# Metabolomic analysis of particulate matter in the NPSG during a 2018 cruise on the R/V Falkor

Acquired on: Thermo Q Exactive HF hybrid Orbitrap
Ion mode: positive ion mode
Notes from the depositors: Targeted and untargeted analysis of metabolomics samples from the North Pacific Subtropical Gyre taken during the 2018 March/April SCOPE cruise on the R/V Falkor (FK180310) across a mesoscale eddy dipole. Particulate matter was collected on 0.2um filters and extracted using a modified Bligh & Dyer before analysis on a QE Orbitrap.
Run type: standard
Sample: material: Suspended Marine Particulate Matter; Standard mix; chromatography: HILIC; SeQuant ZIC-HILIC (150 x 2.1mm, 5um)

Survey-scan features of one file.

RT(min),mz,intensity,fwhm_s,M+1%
1.85,119.071,2.6e5,7,-
1.85,136.157,2.5e5,6,-
1.85,310.186,2.2e5,8,-
1.85,266.160,2.0e5,12,-
1.85,294.191,1.7e5,13,-
1.85,283.154,1.3e5,134,-
1.85,128.107,1.3e5,24,-
1.87,250.129,1.2e6,8,9
1.87,233.102,9.9e5,7,12
1.87,129.055,3.0e5,8,-
1.87,84.045,3.0e5,36,-
1.87,322.150,1.3e5,12,-
1.88,87.045,2.7e6,27,6
1.88,147.065,3.4e5,5,-
1.88,101.024,2.7e5,6,-
1.88,290.160,2.4e5,431,-
1.88,213.149,1.6e5,128,-
1.88,229.107,1.4e5,30,-
1.88,285.170,1.2e5,133,-
1.90,211.133,3.9e5,461,-
1.90,219.123,2.1e5,7,-
1.90,352.197,1.3e5,128,-
1.91,292.139,3.5e6,7,12
1.91,275.112,4.6e5,5,-
1.91,336.165,4.3e5,8,-
1.91,173.081,4.0e5,10,-
1.91,320.170,3.5e5,17,-
1.93,277.128,6.1e5,6,13
1.93,338.181,3.7e5,7,-
1.93,127.075,3.3e5,276,-
1.93,299.110,1.9e5,6,-
1.93,295.158,1.8e5,6,-
1.93,259.117,1.7e5,9,-
1.93,195.102,1.6e5,436,-
1.94,322.186,3.1e5,64,-
1.94,248.095,2.5e5,6,-
1.94,185.117,1.8e5,148,-
1.94,229.144,1.7e5,130,-
1.96,246.134,9.3e5,7,12
1.96,176.071,3.3e5,8,-
1.96,119.071,2.3e5,12,-
1.99,146.060,2.8e6,11,-
2.00,197.117,2.8e5,346,-
2.00,167.107,2.8e5,484,-
2.00,209.117,1.7e5,134,-
2.02,236.113,9.7e5,6,-
2.02,219.086,5.4e5,7,-
2.02,116.071,3.4e5,35,-
2.02,215.128,2.5e5,413,-
2.02,241.068,2.0e5,7,-
2.05,115.039,3.6e5,6,-
2.05,133.050,2.2e5,6,-
2.05,135.102,1.3e5,19,-
2.08,274.165,1.3e5,254,-
2.10,294.155,1.4e6,7,15
2.10,148.097,1.4e6,6,6
2.10,278.160,6.6e5,14,11
2.10,255.084,2.8e5,6,-
2.10,302.196,1.5e5,15,-
2.11,85.029,6.2e6,18,4
2.11,131.070,3.2e6,7,6
2.13,306.118,5.3e5,7,-
2.14,138.091,3.4e6,483,8
2.14,223.200,1.1e6,5,11
2.14,234.080,3.4e5,5,-
2.14,169.050,2.6e5,7,-
2.14,218.139,1.9e5,9,-
2.14,210.160,1.9e5,7,-
2.14,205.190,1.7e5,4,-
2.16,169.086,1.2e6,135,-
2.16,183.102,6.7e5,132,11
2.16,181.086,1.9e5,135,-
2.17,248.113,3.6e6,5,11
2.17,231.086,1.4e6,4,11
2.17,97.065,1.2e6,445,-
2.17,113.060,1.0e6,5,-
2.17,227.128,6.4e5,130,12
2.17,109.065,6.1e5,505,-
2.17,132.102,5.6e5,15,-
2.17,290.123,4.4e5,5,-
2.17,276.144,3.7e5,14,-
2.17,199.097,2.9e5,134,-
2.17,165.091,2.7e5,440,-
2.17,308.170,2.5e5,126,-
2.17,243.123,2.5e5,131,-
2.17,202.180,2.4e5,16,-
2.17,208.097,2.3e5,4,-
2.17,120.081,2.3e5,4,-
2.17,201.112,2.2e5,133,-
2.17,157.086,2.1e5,136,-
2.17,166.086,2.1e5,18,-
2.17,204.123,1.9e5,136,-
2.17,213.112,1.9e5,420,-
2.17,227.092,1.5e5,5,-
2.17,258.134,1.3e5,63,-
2.17,180.102,1.2e5,67,-
2.19,134.081,1.1e6,5,-
2.19,239.139,1.1e6,13,11
2.19,124.087,9.2e5,135,7
2.19,117.055,8.7e5,5,-
